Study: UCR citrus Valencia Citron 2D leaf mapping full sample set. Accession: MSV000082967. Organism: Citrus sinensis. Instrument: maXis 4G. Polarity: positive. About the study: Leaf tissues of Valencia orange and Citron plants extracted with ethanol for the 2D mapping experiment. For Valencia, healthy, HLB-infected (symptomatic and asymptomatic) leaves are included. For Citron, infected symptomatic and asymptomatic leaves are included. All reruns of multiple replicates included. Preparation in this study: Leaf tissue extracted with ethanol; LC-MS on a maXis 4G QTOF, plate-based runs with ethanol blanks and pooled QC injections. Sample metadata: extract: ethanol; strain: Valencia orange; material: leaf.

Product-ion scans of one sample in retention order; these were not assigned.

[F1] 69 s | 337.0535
```text
* 86.0597 <5>
* 103.0503 <7>
* 105.0316 <12>
* 149.0138 <6>
* 162.0554 <6>
* 177.0537 <5>
* 203.1271 <6>
* 215.0137 <3>
* 241.1035 <7>
* 249.0352 <6>
* 286.0199 <3>
* 288.9908 <6>
* 310.0887 <5>
* 313.2187 <6>
* 314.1433 <6>
* 317.9333 <4>
* 319.0449 <6>
* 326.3806 <3>
* 331.2217 <3>
* 335.1284 <3>
* 337.0535 <100>
```

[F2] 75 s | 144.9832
```text
* 114.9537 <5>
* 119.0404 <12>
* 121.9664 <100>
* 123.8387 <7>
* 131.9618 <33>
* 133.9599 <7>
* 144.9844 <63>
```

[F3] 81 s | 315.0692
```text
* 105.0344 <100>
* 106.0314 <9>
* 147.0246 <16>
* 149.0649 <8>
* 150.0601 <5>
* 193.0342 <7>
* 219.8686 <10>
* 246.9258 <11>
* 295.0763 <6>
* 297.0533 <8>
```

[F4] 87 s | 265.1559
```text
* 89.1103 <2>
* 106.0379 <1>
* 115.0877 <1>
* 117.0343 <2>
* 134.0147 <1>
* 145.0301 <17>
* 146.0327 <2>
* 147.0435 <2>
* 149.0626 <2>
* 177.0559 <100>
* 177.9851 <1>
* 178.0594 <6>
* 228.0434 <1>
* 248.1291 <6>
* 256.0974 <1>
* 265.1581 <57>
```

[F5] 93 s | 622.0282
```text
* 127.0431 <10>
* 145.0308 <9>
* 156.9944 <10>
* 177.0243 <6>
* 178.0536 <9>
* 223.9310 <5>
* 225.9128 <6>
* 226.9738 <7>
* 245.9375 <5>
* 246.9207 <6>
* 248.9832 <8>
* 249.8973 <8>
* 291.9387 <9>
* 300.0768 <6>
* 311.9655 <7>
* 312.9896 <6>
* 333.9533 <9>
* 349.9558 <6>
* 353.9542 <7>
* 385.8504 <9>
* 409.0732 <7>
* 441.0005 <7>
* 539.9960 <6>
* 540.0380 <8>
* 557.9775 <7>
* 579.4883 <7>
* 602.0127 <6>
* 622.0323 <100>
```

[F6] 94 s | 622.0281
```text
* 105.0367 <9>
* 168.0024 <6>
* 177.0597 <13>
* 207.0661 <6>
* 212.9240 <9>
* 243.9398 <7>
* 246.9284 <11>
* 247.9422 <7>
* 269.9418 <12>
* 291.9380 <5>
* 297.0658 <9>
* 309.0432 <6>
* 311.9558 <6>
* 333.9544 <10>
* 362.9649 <9>
* 377.9264 <5>
* 393.9982 <7>
* 415.9579 <6>
* 442.0237 <7>
* 476.0061 <5>
* 477.9929 <7>
* 495.9785 <5>
* 558.0189 <6>
* 572.9713 <5>
* 585.9213 <5>
* 610.7767 <6>
* 612.3940 <11>
* 622.0338 <100>
```

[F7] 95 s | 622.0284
```text
* 109.0750 <13>
* 137.0791 <6>
* 147.0863 <10>
* 156.0574 <6>
* 158.9398 <9>
* 177.0527 <12>
* 186.9480 <6>
* 187.0671 <8>
* 225.9355 <10>
* 227.9255 <7>
* 229.9713 <16>
* 245.9354 <8>
* 246.9245 <9>
* 270.9241 <7>
* 287.9389 <9>
* 298.9706 <19>
* 304.0563 <7>
* 329.9544 <7>
* 349.9634 <7>
* 364.9688 <7>
* 365.9798 <7>
* 391.9643 <6>
* 460.1702 <8>
* 486.8981 <6>
* 516.7606 <7>
* 518.6011 <10>
* 551.9382 <10>
* 622.0294 <100>
```

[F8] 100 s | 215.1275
```text
* 92.0557 <9>
* 105.0321 <18>
* 121.9626 <4>
* 127.0343 <4>
* 131.0413 <8>
* 132.0425 <5>
* 144.8912 <5>
* 145.0532 <5>
* 149.0635 <5>
* 149.0835 <5>
* 149.9533 <5>
* 151.9403 <6>
* 158.9981 <5>
* 160.0046 <8>
* 167.9737 <4>
* 172.9634 <6>
* 173.9382 <4>
* 173.9595 <4>
* 177.0553 <28>
* 182.1082 <9>
* 182.9566 <7>
* 193.0839 <6>
* 195.9663 <5>
* 204.0112 <4>
* 206.0671 <6>
* 207.0653 <4>
* 212.9700 <4>
* 215.1269 <100>
```

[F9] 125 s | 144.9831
```text
* 103.9460 <10>
* 103.9613 <10>
* 121.9409 <12>
* 121.9666 <100>
* 123.9639 <18>
* 131.9639 <53>
* 133.9605 <6>
```

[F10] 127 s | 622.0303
```text
* 111.0898 <12>
* 127.0400 <10>
* 206.9669 <8>
* 207.9191 <5>
* 221.9360 <7>
* 225.9350 <10>
* 276.9936 <8>
* 319.9345 <6>
* 329.9303 <6>
* 331.9584 <13>
* 369.9575 <10>
* 375.1011 <10>
* 375.9873 <6>
* 376.9534 <7>
* 396.0529 <5>
* 413.4698 <6>
* 415.9712 <5>
* 422.7025 <7>
* 449.1138 <6>
* 455.9767 <11>
* 475.9936 <6>
* 477.9819 <5>
* 494.1656 <6>
* 505.8816 <6>
* 540.0067 <8>
* 593.9649 <7>
* 605.9473 <10>
* 622.0318 <100>
```

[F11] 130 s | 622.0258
```text
* 165.9430 <9>
* 166.0714 <10>
* 177.0175 <10>
* 228.9100 <9>
* 228.9705 <8>
* 247.9312 <8>
* 252.9967 <8>
* 270.9815 <10>
* 288.0076 <9>
* 290.9314 <9>
* 300.0705 <11>
* 307.0511 <9>
* 331.9522 <8>
* 341.9793 <9>
* 343.0840 <10>
* 367.0970 <8>
* 373.9631 <16>
* 409.0468 <10>
* 423.0620 <8>
* 463.1248 <8>
* 473.9995 <11>
* 513.8773 <8>
* 536.0952 <11>
* 558.0181 <8>
* 562.0671 <10>
* 576.8124 <10>
* 602.9827 <8>
* 622.0289 <100>
```

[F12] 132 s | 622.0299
```text
* 147.0455 <14>
* 180.1033 <6>
* 186.9633 <9>
* 245.9327 <20>
* 247.9513 <6>
* 305.9141 <11>
* 316.9311 <10>
* 332.9415 <6>
* 343.0876 <11>
* 347.0623 <6>
* 355.0760 <11>
* 374.0949 <8>
* 395.0280 <7>
* 398.0989 <8>
* 410.1004 <6>
* 411.9752 <7>
* 413.9625 <9>
* 422.9650 <7>
* 456.0108 <7>
* 475.9959 <6>
* 482.9016 <6>
* 488.1108 <8>
* 514.0785 <12>
* 540.0101 <8>
* 552.5327 <7>
* 555.0295 <6>
* 615.5707 <7>
* 622.0295 <100>
```

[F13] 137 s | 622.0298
```text
* 172.9755 <4>
* 183.9574 <9>
* 219.0154 <4>
* 241.9431 <6>
* 248.9173 <6>
* 254.9220 <4>
* 255.0363 <7>
* 291.0942 <4>
* 294.9415 <4>
* 311.1394 <7>
* 331.9621 <5>
* 343.0727 <4>
* 351.9521 <5>
* 367.0826 <4>
* 387.4342 <6>
* 409.1049 <5>
* 416.9552 <6>
* 417.7102 <6>
* 442.1135 <4>
* 455.9929 <9>
* 463.1092 <13>
* 519.5791 <5>
* 539.9942 <5>
* 540.0260 <5>
* 545.8090 <6>
* 558.0083 <12>
* 618.7109 <5>
* 622.0339 <100>
```

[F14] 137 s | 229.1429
```text
* 105.0326 <8>
* 106.0354 <5>
* 107.0434 <7>
* 118.9418 <5>
* 123.0791 <5>
* 128.9513 <8>
* 132.9810 <5>
* 142.0333 <5>
* 153.0323 <4>
* 159.0097 <4>
* 173.0538 <5>
* 177.0499 <7>
* 179.0025 <5>
* 179.9095 <5>
* 180.0565 <6>
* 183.1100 <4>
* 185.0076 <4>
* 186.9587 <11>
* 193.0055 <4>
* 197.0569 <7>
* 204.9694 <4>
* 205.9680 <4>
* 210.0922 <5>
* 213.9225 <4>
* 217.1058 <4>
* 218.0788 <8>
* 218.1176 <7>
* 229.1411 <100>
```

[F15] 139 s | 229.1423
```text
* 99.1216 <3>
* 101.0243 <3>
* 105.0334 <5>
* 107.9505 <3>
* 113.9722 <4>
* 124.0696 <4>
* 126.9577 <3>
* 128.9552 <4>
* 141.9553 <7>
* 146.0450 <3>
* 147.0446 <4>
* 149.0628 <3>
* 158.9855 <4>
* 163.9392 <10>
* 163.9692 <4>
* 180.9936 <4>
* 181.9505 <4>
* 183.9976 <3>
* 186.9391 <4>
* 186.9564 <5>
* 186.9971 <4>
* 187.9640 <4>
* 194.9968 <3>
* 199.0078 <4>
* 204.9733 <6>
* 206.0587 <3>
* 218.9969 <3>
* 229.1413 <100>
```

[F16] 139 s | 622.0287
```text
* 177.0665 <15>
* 204.9746 <12>
* 219.0548 <9>
* 250.9148 <9>
* 260.9578 <13>
* 265.9143 <9>
* 268.0537 <17>
* 281.1472 <10>
* 283.1558 <13>
* 308.0694 <11>
* 331.2608 <8>
* 332.9528 <14>
* 349.0534 <12>
* 373.1309 <11>
* 373.9719 <14>
* 391.9741 <9>
* 401.9424 <11>
* 456.0981 <15>
* 470.1477 <14>
* 474.7921 <9>
* 483.5253 <13>
* 487.1623 <12>
* 523.8842 <11>
* 549.5048 <11>
* 566.2197 <9>
* 602.0248 <10>
* 620.3164 <12>
* 622.0327 <100>
```

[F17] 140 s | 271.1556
```text
* 187.0217 <7>
* 193.9267 <5>
* 247.9895 <8>
* 251.0934 <12>
* 271.1516 <100>
```

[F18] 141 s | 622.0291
```text
* 126.9607 <8>
* 178.0658 <12>
* 206.9270 <8>
* 267.9435 <6>
* 289.9393 <9>
* 309.0180 <6>
* 311.9443 <12>
* 325.0053 <6>
* 331.9711 <8>
* 335.3354 <9>
* 339.2170 <6>
* 340.9390 <7>
* 343.0824 <12>
* 356.1185 <7>
* 358.0651 <7>
* 370.2204 <6>
* 391.0941 <8>
* 415.8846 <6>
* 445.1244 <8>
* 450.1223 <6>
* 468.0925 <6>
* 474.0017 <6>
* 516.5036 <9>
* 518.1509 <8>
* 540.0059 <11>
* 557.1073 <8>
* 584.4824 <11>
* 622.0255 <100>
```

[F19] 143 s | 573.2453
```text
* 99.0432 <5>
* 147.0436 <14>
* 159.0723 <6>
* 160.0764 <15>
* 173.0603 <5>
* 174.0574 <5>
* 175.0394 <9>
* 177.0542 <6>
* 184.0642 <7>
* 206.0892 <6>
* 207.0649 <22>
* 300.9076 <5>
* 318.1188 <7>
* 324.1170 <6>
* 336.0878 <5>
* 338.1377 <9>
* 338.9596 <8>
* 339.1447 <5>
* 345.1189 <5>
* 351.1080 <5>
* 366.1299 <5>
* 408.1408 <8>
* 422.8965 <6>
* 460.0735 <6>
* 497.0380 <11>
* 512.9111 <5>
* 570.3276 <6>
* 573.2455 <100>
```

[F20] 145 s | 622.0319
```text
* 131.9560 <8>
* 201.9796 <9>
* 224.0398 <7>
* 228.9354 <12>
* 235.1143 <9>
* 248.9162 <8>
* 253.0673 <16>
* 266.9366 <12>
* 267.9514 <12>
* 276.8692 <14>
* 287.9236 <12>
* 287.9526 <8>
* 302.0452 <11>
* 309.9635 <13>
* 320.9669 <7>
* 371.1479 <13>
* 379.7637 <11>
* 389.0800 <10>
* 396.8305 <15>
* 415.9706 <17>
* 418.1862 <10>
* 438.9293 <9>
* 452.9919 <8>
* 482.0781 <10>
* 540.0197 <16>
* 556.1859 <15>
* 558.0179 <14>
* 622.0357 <100>
```

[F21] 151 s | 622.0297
```text
* 135.0426 <9>
* 170.9683 <6>
* 181.0843 <7>
* 247.9406 <8>
* 252.9337 <7>
* 265.1477 <5>
* 267.9503 <9>
* 268.0130 <6>
* 269.9459 <6>
* 274.9200 <5>
* 278.8727 <7>
* 291.9415 <9>
* 292.9220 <6>
* 331.9601 <4>
* 337.8355 <7>
* 338.8043 <5>
* 349.9592 <5>
* 394.9708 <10>
* 399.0434 <6>
* 413.9756 <7>
* 457.9846 <6>
* 475.9832 <5>
* 477.9916 <19>
* 591.9819 <6>
* 602.0200 <6>
* 612.6812 <10>
* 622.0280 <100>
```

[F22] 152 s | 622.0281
```text
* 125.9912 <11>
* 147.0416 <7>
* 152.9765 <10>
* 178.0702 <19>
* 185.9767 <5>
* 212.9328 <9>
* 219.0561 <14>
* 228.9220 <14>
* 241.9365 <7>
* 246.9206 <8>
* 247.9311 <7>
* 288.9454 <9>
* 321.8151 <6>
* 350.9604 <7>
* 377.0452 <11>
* 415.9730 <9>
* 475.9895 <15>
* 526.8442 <13>
* 529.8691 <8>
* 534.0037 <8>
* 538.0121 <11>
* 539.9984 <5>
* 557.1010 <15>
* 619.1656 <8>
* 622.0297 <100>
```

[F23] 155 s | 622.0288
```text
* 105.0443 <9>
* 163.0632 <6>
* 177.0556 <11>
* 204.9617 <8>
* 212.9160 <9>
* 228.9780 <12>
* 233.1682 <8>
* 243.9438 <10>
* 246.9279 <11>
* 250.0460 <9>
* 290.9348 <9>
* 393.9735 <11>
* 416.9182 <9>
* 442.7921 <7>
* 455.9960 <12>
* 459.1506 <11>
* 463.1362 <8>
* 467.9507 <8>
* 478.5771 <10>
* 504.0436 <9>
* 517.0007 <10>
* 519.9844 <6>
* 540.9753 <9>
* 563.3433 <13>
* 572.0603 <12>
* 587.9010 <12>
* 618.1273 <11>
* 622.0291 <100>
```

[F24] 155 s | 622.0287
```text
* 89.0608 <9>
* 121.1144 <12>
* 153.0510 <11>
* 191.1493 <13>
* 203.0254 <10>
* 225.9363 <24>
* 232.9271 <8>
* 246.9164 <8>
* 257.0196 <10>
* 261.0282 <11>
* 311.9458 <9>
* 343.0614 <10>
* 351.9536 <15>
* 365.0625 <9>
* 393.9177 <8>
* 396.9366 <8>
* 399.2844 <8>
* 416.8437 <8>
* 455.9991 <11>
* 457.5145 <10>
* 457.9812 <8>
* 539.6507 <11>
* 539.9845 <8>
* 540.0181 <10>
* 575.4667 <11>
* 603.0574 <9>
* 610.8766 <10>
* 622.0345 <100>
```

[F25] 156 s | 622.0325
```text
* 121.0976 <8>
* 161.0219 <10>
* 205.1758 <6>
* 211.9249 <4>
* 222.9679 <6>
* 245.9398 <10>
* 246.9135 <7>
* 265.9517 <9>
* 270.9135 <9>
* 291.9277 <12>
* 301.2449 <5>
* 309.9547 <7>
* 335.9698 <11>
* 367.0453 <8>
* 413.9804 <7>
* 445.3492 <8>
* 455.1294 <10>
* 455.9839 <8>
* 481.8782 <6>
* 482.5540 <8>
* 502.8690 <5>
* 540.0146 <9>
* 553.0431 <9>
* 558.0094 <6>
* 575.6674 <9>
* 622.0334 <100>
```

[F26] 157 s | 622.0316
```text
* 148.0561 <12>
* 177.0959 <17>
* 185.9826 <10>
* 186.9602 <8>
* 187.9434 <10>
* 191.0749 <9>
* 229.9556 <10>
* 241.0973 <10>
* 247.9352 <11>
* 259.0760 <8>
* 274.9296 <11>
* 312.9124 <7>
* 325.0836 <7>
* 333.9470 <10>
* 337.0023 <10>
* 370.8322 <8>
* 411.0172 <13>
* 445.0938 <10>
* 463.0251 <12>
* 487.0119 <7>
* 491.0397 <10>
* 520.7028 <19>
* 540.0126 <8>
* 559.0315 <15>
* 561.1122 <11>
* 580.7528 <10>
* 581.0747 <11>
* 622.0267 <100>
```

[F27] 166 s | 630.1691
```text
* 85.0253 <7>
* 129.0562 <11>
* 147.0662 <6>
* 153.0196 <42>
* 173.9967 <8>
* 177.0534 <18>
* 179.0378 <6>
* 180.0347 <6>
* 217.9922 <6>
* 219.0283 <7>
* 237.0198 <7>
* 287.0593 <6>
* 303.0883 <100>
* 304.0923 <22>
* 305.0926 <6>
* 331.0641 <9>
* 331.0982 <15>
* 345.0932 <7>
* 359.0397 <12>
* 377.0573 <14>
* 431.1274 <7>
* 445.0652 <6>
* 449.1463 <9>
* 455.0569 <7>
* 465.1402 <14>
* 476.1156 <56>
* 503.1035 <7>
* 630.1688 <25>
```

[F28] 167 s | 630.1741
```text
* 85.0278 <11>
* 129.0558 <22>
* 137.0615 <6>
* 147.0659 <8>
* 153.0183 <26>
* 177.0535 <9>
* 263.0568 <15>
* 303.0873 <100>
* 304.0937 <15>
* 325.0721 <9>
* 326.0143 <5>
* 331.1076 <6>
* 341.0333 <9>
* 345.1033 <6>
* 359.0474 <21>
* 369.0968 <6>
* 377.0580 <15>
* 395.0667 <12>
* 431.1333 <11>
* 449.1371 <9>
* 465.1435 <19>
* 476.1188 <69>
* 477.1231 <13>
* 480.1367 <6>
* 484.1139 <5>
* 521.0961 <8>
* 589.9137 <5>
* 630.1703 <36>
```

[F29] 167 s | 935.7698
```text
* 129.0531 <9>
* 144.9939 <9>
* 153.0218 <20>
* 177.0518 <10>
* 301.0679 <16>
* 303.0867 <100>
* 304.0950 <27>
* 341.0341 <33>
* 345.0987 <11>
* 359.0478 <34>
* 369.1117 <9>
* 377.0587 <14>
* 378.0566 <11>
* 449.1466 <28>
* 465.1459 <31>
* 476.1214 <24>
* 503.0855 <13>
* 521.1036 <12>
* 611.1910 <9>
* 630.1751 <61>
* 630.6743 <25>
* 631.1705 <34>
* 631.6782 <11>
* 649.1488 <21>
* 650.1337 <9>
* 667.1548 <40>
* 668.1542 <15>
* 686.1594 <10>
```

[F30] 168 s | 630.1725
```text
* 85.0274 <28>
* 153.0183 <31>
* 155.9828 <16>
* 171.0257 <16>
* 185.0130 <15>
* 219.0362 <20>
* 258.0523 <14>
* 301.0706 <58>
* 303.0894 <100>
* 304.0848 <32>
* 316.0731 <16>
* 331.1042 <53>
* 339.0182 <15>
* 359.0422 <24>
* 360.0153 <22>
* 377.0514 <23>
* 395.0657 <16>
* 445.0886 <15>
* 449.1414 <44>
* 450.1455 <24>
* 463.1453 <22>
* 475.1151 <15>
* 476.1115 <78>
* 477.1206 <21>
* 478.1143 <15>
* 483.1084 <29>
* 503.0985 <21>
* 630.1750 <37>
```

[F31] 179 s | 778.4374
```text
* 120.0819 <9>
* 132.0836 <7>
* 167.0723 <7>
* 179.1452 <7>
* 185.1042 <7>
* 186.1049 <6>
* 199.0888 <7>
* 201.0038 <6>
* 212.1491 <9>
* 225.9928 <5>
* 244.1126 <11>
* 251.0231 <6>
* 256.1499 <7>
* 295.1326 <6>
* 306.1964 <15>
* 327.0099 <7>
* 334.1824 <6>
* 378.1914 <6>
* 428.5249 <9>
* 451.8668 <5>
* 520.2764 <6>
* 565.3392 <5>
* 624.0498 <7>
* 667.4189 <7>
* 692.3879 <7>
* 736.0492 <13>
* 750.4238 <18>
* 778.4351 <100>
```

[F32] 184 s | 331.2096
```text
* 105.0352 <2>
* 134.0336 <3>
* 149.0587 <6>
* 177.0599 <5>
* 207.9335 <1>
* 213.0627 <3>
* 213.0890 <2>
* 216.1190 <4>
* 239.0864 <2>
* 242.9878 <2>
* 250.9514 <2>
* 253.0378 <2>
* 269.8642 <3>
* 276.9953 <3>
* 288.9814 <3>
* 305.9965 <1>
* 307.8713 <2>
* 329.1977 <23>
* 331.2122 <100>
```

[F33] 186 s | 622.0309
```text
* 121.0975 <5>
* 175.0682 <8>
* 177.0623 <5>
* 187.9765 <5>
* 208.9888 <6>
* 212.9213 <8>
* 235.1587 <8>
* 243.9417 <4>
* 245.9110 <6>
* 245.9394 <5>
* 246.9206 <7>
* 289.0049 <6>
* 309.9489 <5>
* 325.9561 <4>
* 345.0165 <4>
* 351.9615 <8>
* 371.9606 <6>
* 385.0856 <6>
* 453.0965 <8>
* 483.5528 <9>
* 487.1069 <9>
* 496.3187 <9>
* 512.6088 <8>
* 540.0464 <4>
* 558.0414 <7>
* 576.3055 <3>
* 619.2388 <8>
* 622.0282 <100>
```

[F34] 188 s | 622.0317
```text
* 191.9080 <6>
* 210.9128 <8>
* 212.9157 <6>
* 243.9545 <8>
* 248.0453 <9>
* 251.2821 <5>
* 266.9933 <10>
* 269.9400 <5>
* 274.9368 <11>
* 278.2515 <9>
* 285.9366 <6>
* 286.9546 <6>
* 287.9286 <8>
* 289.9438 <13>
* 299.0114 <6>
* 334.2102 <11>
* 351.9717 <8>
* 369.9679 <6>
* 373.9629 <6>
* 387.1189 <6>
* 413.0191 <8>
* 425.2644 <6>
* 430.0562 <8>
* 475.4435 <6>
* 492.5193 <8>
* 540.0002 <9>
* 558.0185 <10>
* 622.0293 <100>
```

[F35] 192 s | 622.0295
```text
* 152.0562 <8>
* 178.0813 <6>
* 183.1009 <6>
* 187.1519 <5>
* 212.9155 <5>
* 229.9236 <10>
* 243.9385 <13>
* 247.9342 <6>
* 266.8344 <5>
* 286.8667 <5>
* 291.9462 <4>
* 307.9453 <6>
* 311.1459 <5>
* 311.9967 <6>
* 329.9602 <5>
* 331.9494 <4>
* 339.9263 <7>
* 373.9649 <4>
* 393.9973 <7>
* 403.2746 <9>
* 455.9927 <4>
* 472.1628 <6>
* 475.9934 <8>
* 541.0095 <13>
* 558.6187 <7>
* 559.1724 <5>
* 597.8177 <5>
* 622.0309 <100>
```

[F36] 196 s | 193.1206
```text
* 105.0342 <17>
* 129.0199 <5>
* 139.0241 <6>
* 140.9983 <9>
* 142.9966 <12>
* 145.0991 <7>
* 150.0415 <6>
* 150.9894 <7>
* 151.9530 <30>
* 152.9632 <4>
* 153.9445 <9>
* 161.0063 <10>
* 163.0424 <9>
* 167.9525 <9>
* 167.9839 <10>
* 169.9778 <9>
* 171.9866 <7>
* 182.0492 <7>
* 187.0012 <6>
* 188.1130 <6>
* 193.1215 <100>
```

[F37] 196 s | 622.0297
```text
* 175.0388 <3>
* 177.0535 <4>
* 186.9648 <7>
* 207.0603 <4>
* 229.9169 <12>
* 239.9471 <5>
* 247.9353 <9>
* 249.9396 <6>
* 256.9669 <5>
* 263.8651 <10>
* 265.1452 <6>
* 270.0053 <8>
* 274.9329 <4>
* 291.9364 <6>
* 351.9617 <7>
* 361.0338 <8>
* 365.1388 <6>
* 393.9644 <7>
* 423.0472 <4>
* 426.8898 <9>
* 451.2984 <8>
* 455.9982 <5>
* 476.0767 <13>
* 477.9922 <6>
* 494.0048 <8>
* 523.2010 <6>
* 619.3328 <3>
* 622.0265 <100>
```

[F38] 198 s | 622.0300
```text
* 121.0538 <10>
* 175.0380 <9>
* 177.0566 <19>
* 203.1546 <9>
* 207.0638 <7>
* 243.9458 <11>
* 247.9348 <9>
* 261.1561 <15>
* 262.8894 <9>
* 269.9366 <11>
* 274.9390 <7>
* 290.9382 <7>
* 294.9259 <11>
* 301.9730 <8>
* 309.9529 <8>
* 311.9391 <9>
* 341.2316 <7>
* 363.2353 <8>
* 439.0774 <9>
* 455.9910 <8>
* 474.4816 <26>
* 495.9832 <9>
* 526.0855 <9>
* 540.0111 <14>
* 540.0471 <9>
* 572.5176 <11>
* 605.2227 <9>
* 622.0273 <100>
```

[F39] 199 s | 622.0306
```text
* 131.9560 <4>
* 169.0916 <5>
* 178.0582 <4>
* 207.0615 <5>
* 223.9411 <4>
* 233.0315 <6>
* 245.9376 <11>
* 251.0535 <6>
* 267.9412 <5>
* 272.9334 <8>
* 286.9371 <4>
* 287.9435 <10>
* 321.0512 <5>
* 337.1095 <4>
* 349.9528 <10>
* 351.9573 <5>
* 371.9718 <5>
* 413.9747 <4>
* 454.9140 <4>
* 456.9960 <9>
* 463.0451 <7>
* 478.1491 <6>
* 483.9606 <7>
* 487.0659 <6>
* 528.0421 <4>
* 538.9679 <5>
* 562.6680 <5>
* 622.0275 <100>
```

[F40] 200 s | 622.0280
```text
* 145.0271 <7>
* 177.0613 <12>
* 241.8635 <8>
* 279.0899 <7>
* 285.0351 <7>
* 289.9386 <8>
* 317.0668 <7>
* 334.9205 <7>
* 368.0096 <10>
* 375.1109 <8>
* 393.9945 <7>
* 463.8266 <7>
* 464.3827 <7>
* 470.2961 <11>
* 475.9910 <13>
* 481.2921 <7>
* 506.1951 <8>
* 526.2166 <10>
* 541.9638 <13>
* 552.7849 <8>
* 564.0284 <6>
* 575.0951 <10>
* 575.2147 <8>
* 584.1102 <7>
* 603.6619 <9>
* 603.9551 <10>
* 620.0933 <7>
* 622.0305 <100>
```

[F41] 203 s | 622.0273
```text
* 123.0427 <6>
* 137.0614 <6>
* 145.0588 <7>
* 148.0493 <9>
* 163.0201 <8>
* 163.0660 <9>
* 247.9340 <16>
* 270.9207 <7>
* 289.9497 <7>
* 290.9156 <6>
* 295.8001 <7>
* 319.2254 <6>
* 331.9464 <6>
* 332.1326 <7>
* 346.3434 <8>
* 355.0829 <9>
* 383.0584 <8>
* 393.9761 <8>
* 460.0518 <10>
* 489.2099 <8>
* 512.6256 <6>
* 519.9865 <6>
* 533.1459 <7>
* 540.0098 <7>
* 541.0137 <9>
* 547.1484 <7>
* 619.6188 <6>
* 622.0305 <100>
```

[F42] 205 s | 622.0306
```text
* 127.9982 <13>
* 147.0833 <9>
* 147.1205 <7>
* 171.1251 <9>
* 177.0548 <9>
* 205.0505 <9>
* 225.9409 <7>
* 243.9248 <13>
* 244.9118 <9>
* 248.9169 <8>
* 267.9979 <9>
* 270.9614 <8>
* 273.8318 <11>
* 281.1789 <33>
* 291.9182 <11>
* 328.9056 <11>
* 338.8495 <8>
* 338.9480 <9>
* 350.4053 <11>
* 353.9112 <12>
* 393.9724 <18>
* 413.9825 <10>
* 415.9083 <17>
* 477.9903 <16>
* 512.1342 <9>
* 534.3915 <10>
* 554.1869 <8>
* 622.0286 <100>
```

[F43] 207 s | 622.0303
```text
* 105.0245 <6>
* 165.0039 <5>
* 177.0507 <6>
* 178.0740 <8>
* 179.0716 <5>
* 188.9570 <8>
* 208.9671 <5>
* 210.9596 <6>
* 243.9396 <6>
* 247.9345 <6>
* 249.1399 <6>
* 274.9261 <6>
* 290.9316 <6>
* 329.9628 <7>
* 335.1577 <6>
* 353.9869 <9>
* 376.1198 <7>
* 455.9974 <11>
* 461.0667 <6>
* 516.3724 <8>
* 540.0097 <11>
* 558.9926 <5>
* 572.2373 <6>
* 586.2905 <7>
* 594.1442 <10>
* 607.5621 <8>
* 614.8704 <6>
* 622.0275 <100>
```

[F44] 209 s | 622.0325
```text
* 95.0898 <7>
* 145.0298 <8>
* 146.9803 <8>
* 164.9610 <6>
* 198.1030 <7>
* 207.0665 <6>
* 228.1160 <10>
* 245.9331 <5>
* 247.9356 <5>
* 270.9081 <5>
* 272.0587 <6>
* 284.9803 <8>
* 333.0300 <11>
* 349.9624 <8>
* 352.0179 <9>
* 354.9298 <6>
* 369.0220 <6>
* 373.9657 <7>
* 393.9856 <19>
* 413.9820 <7>
* 424.9611 <5>
* 439.8758 <8>
* 478.9049 <6>
* 540.0084 <10>
* 549.4677 <6>
* 558.9875 <7>
* 589.2721 <6>
* 622.0293 <100>
```

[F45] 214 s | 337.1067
```text
* 97.0641 <5>
* 105.0313 <6>
* 147.0176 <4>
* 164.9742 <5>
* 190.0386 <7>
* 226.9819 <7>
* 235.9685 <6>
* 237.1164 <8>
* 251.0605 <7>
* 255.1283 <3>
* 256.0048 <7>
* 265.0805 <4>
* 277.1068 <5>
* 283.1189 <9>
* 289.0542 <4>
* 295.9526 <7>
* 313.1845 <6>
* 319.1614 <10>
* 329.9873 <5>
* 332.9487 <4>
* 335.2092 <4>
* 337.1063 <100>
```

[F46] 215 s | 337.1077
```text
* 149.0555 <46>
* 158.9713 <44>
* 163.1370 <68>
* 177.0565 <71>
* 184.0333 <56>
* 191.0759 <46>
* 217.1127 <27>
* 227.1249 <73>
* 232.1459 <51>
* 232.9925 <56>
* 237.1240 <54>
* 237.8517 <63>
* 249.0804 <59>
* 250.1530 <51>
* 251.9530 <76>
* 251.9876 <61>
* 258.0887 <100>
* 279.8579 <66>
* 304.0591 <73>
* 319.0829 <73>
* 322.1929 <27>
* 335.2311 <46>
```

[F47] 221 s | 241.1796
```text
* 85.1013 <5>
* 105.0349 <13>
* 118.9445 <4>
* 137.0607 <7>
* 147.0423 <5>
* 154.9728 <5>
* 158.0356 <5>
* 159.0339 <4>
* 167.1528 <4>
* 175.9439 <4>
* 183.0953 <5>
* 183.1409 <7>
* 185.9993 <4>
* 200.9809 <11>
* 203.0224 <6>
* 204.0043 <6>
* 205.0139 <7>
* 205.1514 <4>
* 205.9778 <4>
* 207.1110 <4>
* 218.8817 <4>
* 221.0131 <6>
* 223.1771 <4>
* 227.0147 <7>
* 228.9353 <4>
* 230.9467 <4>
* 235.1249 <4>
* 241.1793 <100>
```

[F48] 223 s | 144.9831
```text
* 84.9608 <10>
* 109.1039 <9>
* 121.9648 <100>
* 123.9634 <23>
* 124.0654 <5>
* 131.9604 <24>
* 132.0295 <14>
* 144.9804 <55>
```

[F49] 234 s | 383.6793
```text
* 119.0788 <6>
* 147.0475 <7>
* 170.0710 <13>
* 213.8875 <8>
* 217.1153 <7>
* 222.0612 <8>
* 243.0667 <8>
* 254.1225 <9>
* 266.0812 <5>
* 267.1207 <11>
* 272.1175 <6>
* 278.0552 <7>
* 279.9238 <5>
* 281.1243 <6>
* 288.0970 <6>
* 305.3377 <6>
* 324.2320 <6>
* 346.1721 <8>
* 355.1609 <6>
* 359.6660 <7>
* 366.6726 <12>
* 368.6694 <11>
* 369.6868 <16>
* 374.6708 <25>
* 374.8805 <12>
* 375.1707 <12>
* 377.1861 <6>
* 383.6789 <100>
```

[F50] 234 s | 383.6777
```text
* 130.0678 <17>
* 142.0626 <14>
* 192.8792 <10>
* 196.0116 <10>
* 198.0445 <7>
* 200.0031 <12>
* 200.9594 <12>
* 202.0705 <10>
* 206.1696 <7>
* 213.1565 <9>
* 216.1055 <10>
* 225.0540 <11>
* 230.9808 <7>
* 232.0916 <14>
* 255.0947 <8>
* 262.8886 <8>
* 285.1204 <8>
* 287.9783 <12>
* 310.1151 <10>
* 325.1699 <10>
* 331.6572 <11>
* 349.1600 <12>
* 368.6738 <8>
* 369.6700 <23>
* 374.6641 <15>
* 375.1625 <12>
* 381.2486 <9>
* 383.6774 <100>
```

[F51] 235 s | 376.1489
```text
* 130.0716 <11>
* 131.0694 <5>
* 156.8886 <4>
* 170.0612 <13>
* 171.0649 <8>
* 214.0052 <3>
* 228.0625 <4>
* 248.8745 <4>
* 255.1018 <6>
* 267.9060 <6>
* 269.1090 <9>
* 275.0659 <7>
* 285.0856 <4>
* 305.1401 <4>
* 324.1351 <3>
* 334.9780 <4>
* 335.1615 <6>
* 374.0895 <9>
* 376.1508 <100>
```
